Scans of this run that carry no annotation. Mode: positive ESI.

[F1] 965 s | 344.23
98.9846/100
174.9921/37
89.0603/12
133.0860/9
176.9891/8
250.9999/5

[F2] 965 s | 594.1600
285.0095/100
133.0861/64
355.0699/48
299.0616/41
239.0950/33
173.0597/31
286.0099/27
356.0702/19
287.0072/17
167.0704/17
167.0556/16
177.1127/16
418.9950/14
295.1909/14
175.0755/13
268.9776/12
300.0622/11
357.0684/10
344.9760/10
303.0198/9
243.1013/9
179.1065/8
169.1014/8
197.1172/8
221.0831/8
301.0596/7
239.1274/7
240.0948/7
215.1066/7
149.0451/6
171.1167/6
197.0963/6
419.9957/6
151.1118/6
149.0598/6
225.1119/6

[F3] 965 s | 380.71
181.0859/100
198.1124/19
175.1191/16
135.0805/16
182.0894/11
153.0911/9
125.0964/7
107.0859/5
163.0753/4

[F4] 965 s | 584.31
173.0598/100
227.2005/92
133.0861/20
228.2038/14
174.0631/13
217.0860/10
534.3289/6
167.0705/5
177.1124/5
285.1115/4
239.1277/4
175.0762/4

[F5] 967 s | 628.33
227.2004/100
173.0597/47
133.0860/23
217.0858/19
228.2038/16
241.1428/9
239.1271/8
197.1173/7
174.0632/6
177.1127/6
189.0908/6
167.0704/6
179.1064/5
175.0757/5

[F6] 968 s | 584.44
173.0598/100
227.2005/75
133.0860/21
174.0631/14
228.2038/13
217.0860/11
534.3284/8
517.3018/6
177.1123/5
167.0703/5
239.1275/5
535.3297/4
145.0648/4

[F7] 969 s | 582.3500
173.0598/100
227.2004/80
534.3284/31
133.0860/23
517.3023/17
217.0859/12
535.3300/11
485.2768/10
518.3060/6
177.1126/6
167.0701/6
175.1198/5
239.1277/5
175.0757/5
197.1174/4

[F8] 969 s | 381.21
181.0858/100
198.1124/19
135.0805/16
175.1190/16
182.0893/11
153.0910/9
125.0963/8
107.0859/5

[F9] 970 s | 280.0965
179.0001/100
149.0233/57
118.9429/52
160.9895/50
136.9532/43
57.0707/9
90.9483/7
180.0026/7
150.0267/6
226.8934/5

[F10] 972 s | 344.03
98.9846/100
174.9922/37
89.0603/15
133.0860/11
176.9890/8
251.0000/5

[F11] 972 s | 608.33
133.0861/100
355.0697/95
285.0095/65
299.0616/52
239.0948/46
535.3127/40
173.0598/39
608.3289/34
177.1121/28
418.9950/24
175.0755/23
197.1169/20
239.1272/20
167.0554/17
241.1425/17
243.1017/15
179.1065/15
167.0702/14
536.3165/14
175.1185/12
169.0261/12
285.1116/11
344.9763/11
221.0829/10
151.1117/10
169.1012/10
303.0201/10
225.0429/9
395.2072/9
367.2123/9
197.0962/9
153.0909/9
287.1270/9
149.0595/8
268.9781/8
195.0802/8

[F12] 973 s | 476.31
113.0600/100
133.0860/79
105.0339/18
177.1122/16
351.2025/14
285.1119/11
114.0634/7
239.0950/7
241.0861/6
225.0426/6
173.0585/6
175.0754/6
134.0894/5
167.0555/5
299.0620/5
287.1290/5
151.0753/5
243.1015/5
175.1195/4
169.1012/4
131.0703/4

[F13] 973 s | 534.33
113.0600/100
299.0614/56
133.0860/25
243.1014/14
167.0553/13
344.9760/12
287.1277/9
415.0361/8
359.0276/7
239.0940/7
114.0633/7
149.0449/7
215.1067/6
173.0596/6
177.1120/5
171.1168/5
197.0958/5
175.1193/5
393.1906/5
166.0804/4
165.0730/4
534.3287/4
169.1009/4
285.1118/4

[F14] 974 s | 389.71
149.0233/100
89.0603/30
133.0860/23
181.0858/23
285.0096/11
355.0697/9
167.0338/7
175.1191/6
91.0583/5
177.1121/5
198.1123/5
135.0807/5
197.0808/4

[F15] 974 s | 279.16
179.0000/100
149.0233/69
160.9894/46
118.9428/18
136.9532/15
150.0266/7
180.0025/6
177.0049/5
226.8934/5

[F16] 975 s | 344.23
98.9847/100
174.9922/37
89.0603/14
133.0861/10
176.9892/8
251.0000/5

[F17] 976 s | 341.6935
98.9847/100
174.9922/37
89.0603/15
133.0861/9
251.0000/5

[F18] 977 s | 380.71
181.0859/100
198.1126/20
135.0806/16
175.1190/15
182.0894/11
153.0911/8
125.0964/7
107.0858/5

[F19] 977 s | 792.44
762.4279/100
608.3287/32
732.4172/29
534.3283/18
517.3019/14
535.3127/12
175.1189/8
714.4062/7
485.2758/5
565.3243/5
760.4153/5

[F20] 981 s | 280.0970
179.0001/100
149.0233/68
118.9429/53
160.9895/44
136.9532/39
57.0707/11
180.0025/7
150.0266/7
90.9482/6

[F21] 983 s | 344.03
98.9846/100
174.9922/39
89.0603/13
133.0860/10
176.9890/8
251.0000/5

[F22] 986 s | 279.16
179.0001/100
149.0233/74
160.9895/40
118.9428/15
136.9532/14
150.0267/8
180.0026/6
177.0050/5
226.8935/4

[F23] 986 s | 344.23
98.9847/100
174.9922/37
89.0603/21
133.0860/15
176.9891/8
251.0000/5

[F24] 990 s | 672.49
227.2005/100
173.0598/24
228.2039/17
367.2121/15
239.1271/13
197.1174/12
241.1429/11
175.0755/11
177.1124/10
179.1066/10
167.0704/8
277.1811/7
151.1118/7
285.1113/6
217.0858/5
169.1014/5
259.1693/5
195.0807/5
153.0910/4
149.0597/4
219.1011/4
185.0964/4
243.1011/4
197.0967/4

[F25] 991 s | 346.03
98.9846/100
89.0603/13
174.9922/11
133.0860/5
113.0600/5
176.9891/4

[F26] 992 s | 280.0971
179.0002/100
118.9429/53
160.9895/48
149.0234/47
136.9533/41
57.0708/8
90.9483/7
180.0027/7
150.0267/5

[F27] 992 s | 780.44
762.4284/100
780.4395/58
517.3022/53
763.4312/50
608.3295/44
535.3152/33
732.4224/30
534.3284/27
367.2114/24
485.2763/23
173.0597/19
609.3319/18
518.3052/16
764.4338/16
733.4257/15
750.4277/14
565.3239/12
714.4086/12
239.1273/9
536.3177/9
486.2772/9
175.1197/8
181.0858/8
277.1801/8
368.2156/7
715.4105/6
718.4039/6
682.3809/6
751.4310/5
467.2650/5
323.1865/5
177.1124/5
734.4308/5
610.3428/5
499.2910/5
167.0706/4

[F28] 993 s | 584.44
227.2006/100
133.0861/27
173.0598/17
228.2040/17
197.1171/9
179.1067/7
167.0705/7
285.1117/7
239.1272/7
241.1431/7
177.1122/7
151.1118/5
175.0753/5

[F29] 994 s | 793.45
762.4277/100
763.4308/42
608.3287/33
732.4175/24
517.3018/24
535.3135/20
534.3287/14
485.2752/10
733.4200/9
714.4065/9
609.3319/8
565.3234/7
518.3043/6
175.1192/5
760.4102/5
536.3156/4

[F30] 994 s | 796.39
762.4279/100
763.4311/66
608.3290/33
517.3020/27
535.3147/26
764.4347/23
732.4175/21
534.3284/17
609.3328/16
485.2762/14
733.4202/14
518.3056/13
536.3165/10
714.4062/10
565.3231/8
175.1192/6
486.2769/6
715.4094/5
610.3372/5
734.4265/5
765.4387/5

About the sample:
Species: Theonella swinhoei
Acquired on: Q Exactive
Material: whole sponge
Strain: yellow chemotype
Project: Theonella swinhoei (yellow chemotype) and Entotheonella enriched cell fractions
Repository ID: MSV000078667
